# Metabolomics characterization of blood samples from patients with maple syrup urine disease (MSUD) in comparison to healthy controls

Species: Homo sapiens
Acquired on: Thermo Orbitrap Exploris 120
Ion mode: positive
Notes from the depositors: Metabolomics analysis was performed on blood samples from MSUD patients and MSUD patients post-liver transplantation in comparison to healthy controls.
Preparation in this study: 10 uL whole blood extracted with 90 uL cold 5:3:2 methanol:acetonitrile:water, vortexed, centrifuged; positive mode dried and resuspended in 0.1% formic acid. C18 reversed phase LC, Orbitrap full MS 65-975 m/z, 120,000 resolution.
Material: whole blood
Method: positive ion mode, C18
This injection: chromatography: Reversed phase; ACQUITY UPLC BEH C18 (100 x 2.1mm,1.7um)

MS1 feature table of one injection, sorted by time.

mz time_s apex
336.2295 375 1.3e6
139.0388 375 1.2e6
336.2500 375 1.1e6
281.1719 375 9.4e5
303.0539 375 8.2e5
209.0806 376 1.3e7
317.1142 376 7.4e6
191.0700 376 5.9e6
428.3808 376 5.4e6
121.0285 376 5.1e6
205.0856 376 4.6e6
167.0337 376 3.4e6
190.0496 376 2.4e6
493.3121 376 2.0e6
537.3386 376 1.2e6
518.3229 376 1.0e6
334.2137 376 3.2e6
488.3593 376 2.1e6
331.2083 376 1.0e6
440.3725 376 9.4e5
112.0181 376 9.2e5
402.3933 376 1.1e7
282.2718 376 8.4e6
261.2207 376 6.0e6
446.4198 376 2.9e6
335.2184 376 2.6e6
255.2428 376 2.3e6
224.2005 376 2.0e6
243.2103 376 1.5e6
444.3308 376 1.4e6
113.1075 376 8.7e5
385.2728 377 2.5e6
722.5042 377 2.4e6
766.5301 377 2.2e6
405.2603 377 1.7e6
312.3618 377 1.5e6
415.3605 377 1.1e6
137.0960 377 9.5e5
526.2920 377 8.6e6
128.1433 377 4.2e6
548.2735 377 2.7e6
568.3379 377 1.9e6
228.1955 377 1.8e6
683.4330 377 1.5e6
139.0024 377 1.5e6
111.0078 377 1.5e6
267.1852 377 1.2e6
144.1746 377 1.0e6
441.1877 378 6.6e6
634.4513 378 5.1e6
468.3077 378 4.9e6
454.3879 378 4.4e6
311.2576 378 3.9e6
304.1806 378 3.7e6
678.4775 378 3.4e6
639.4067 378 2.0e6
317.2104 378 2.0e6
385.2555 378 1.7e6
490.2894 378 1.6e6
784.5831 378 1.4e6
322.2724 378 1.3e6
103.0545 378 9.3e5
303.2314 378 8.7e5
276.2317 378 6.2e6
590.4251 378 6.2e6
524.2738 378 4.9e6
382.4398 378 4.4e6
746.5676 378 4.3e6
361.2727 378 4.2e6
150.1123 378 3.2e6
595.3800 378 2.6e6
474.2582 378 2.6e6
314.3412 378 2.2e6
329.1584 378 1.9e6
720.5521 378 1.8e6
772.5832 378 1.6e6
759.5710 378 1.6e6
227.2059 378 1.2e6
488.2630 378 1.2e6
98.9191 378 9.2e5
389.1854 378 8.6e5
269.2007 378 8.3e5
502.2919 379 1.4e7
226.2162 379 9.4e6
288.1986 379 7.5e6
452.2761 379 6.5e6
399.2706 379 6.3e6
544.3386 379 5.0e6
459.3277 379 2.7e6
566.3201 379 1.6e6
540.2471 379 1.6e6
311.2185 379 1.5e6
457.3118 379 1.3e6
298.2734 379 1.2e7
369.2601 379 9.7e6
546.3988 379 7.5e6
517.3699 379 7.0e6
237.1454 379 5.3e6
516.3046 379 5.2e6
427.3022 379 5.1e6
528.3075 379 4.1e6
173.0782 379 3.4e6
551.3545 379 2.5e6
308.2941 379 2.3e6
336.2296 379 2.1e6
387.2883 379 1.7e6
503.3536 379 1.5e6
258.2423 379 1.4e6
331.1451 379 1.2e6
546.2555 379 1.1e6
419.3143 379 1.1e6
348.2868 379 1.0e6
387.3251 379 9.6e5
320.2553 380 1.1e7
487.3593 380 6.7e6
502.3723 380 4.5e6
163.0724 380 4.4e6
507.3287 380 3.6e6
214.1798 380 3.5e6
754.5366 380 3.0e6
214.2162 380 2.8e6
295.1872 380 2.2e6
337.2730 380 2.0e6
324.2889 380 1.4e6
357.1463 380 1.3e6
570.3544 380 1.2e6
550.2891 380 1.1e6
310.2061 380 1.0e6
463.3027 380 4.0e6
458.3464 380 1.8e6
703.5732 380 1.8e6
409.2553 380 1.2e6
103.1341 380 8.1e5
520.3388 381 9.0e6
758.5684 381 3.5e6
398.2822 381 1.9e6
810.5976 381 1.7e6
478.2903 381 1.6e6
768.5506 381 1.5e6
514.4821 381 1.3e6
560.4184 381 1.1e6
129.1022 381 9.4e5
551.3179 381 9.2e5
531.2731 381 5.4e6
235.2052 381 4.5e6
419.2746 381 3.2e6
449.2866 381 2.4e6
217.1947 381 2.2e6
273.1667 381 1.9e6
728.5206 381 1.9e6
548.2985 381 1.8e6
444.3314 381 1.8e6
200.1642 381 1.7e6
261.1304 381 1.4e6
632.3568 381 1.3e6
397.2002 381 1.2e6
644.4928 381 1.1e6
414.3194 381 1.0e6
172.1330 382 9.7e6
456.4402 382 5.7e6
352.2451 382 3.2e6
362.2406 382 2.8e6
542.3208 382 2.3e6
122.0965 382 2.1e6
368.2189 382 2.1e6
504.3069 382 1.7e6
170.1174 382 1.7e6
186.1487 382 1.7e6
363.2885 382 1.1e6
137.0960 382 9.3e5
747.6068 382 8.1e5
282.2602 382 3.0e6
188.1280 382 2.8e6
328.3203 382 2.3e6
600.4667 382 2.0e6
155.1065 382 1.6e6
194.1150 382 1.3e6
503.3178 382 1.2e6
768.5881 382 1.1e6
375.2498 382 1.1e6
811.6017 382 1.1e6
331.2085 382 8.4e5
245.1355 383 1.1e7
558.4358 383 3.2e6
546.3543 383 2.2e6
564.5534 383 2.0e6
282.1894 383 2.0e6
103.1250 383 1.5e6
249.1568 383 1.4e6
556.4406 383 1.4e6
316.2555 383 1.3e6
547.3580 383 1.3e6
276.1224 383 1.1e6
321.2398 383 9.6e5
337.2342 383 1.2e7
340.2837 383 4.6e6
362.2655 383 2.5e6
282.2933 383 2.0e6
363.2246 383 1.9e6
482.3230 383 1.6e6
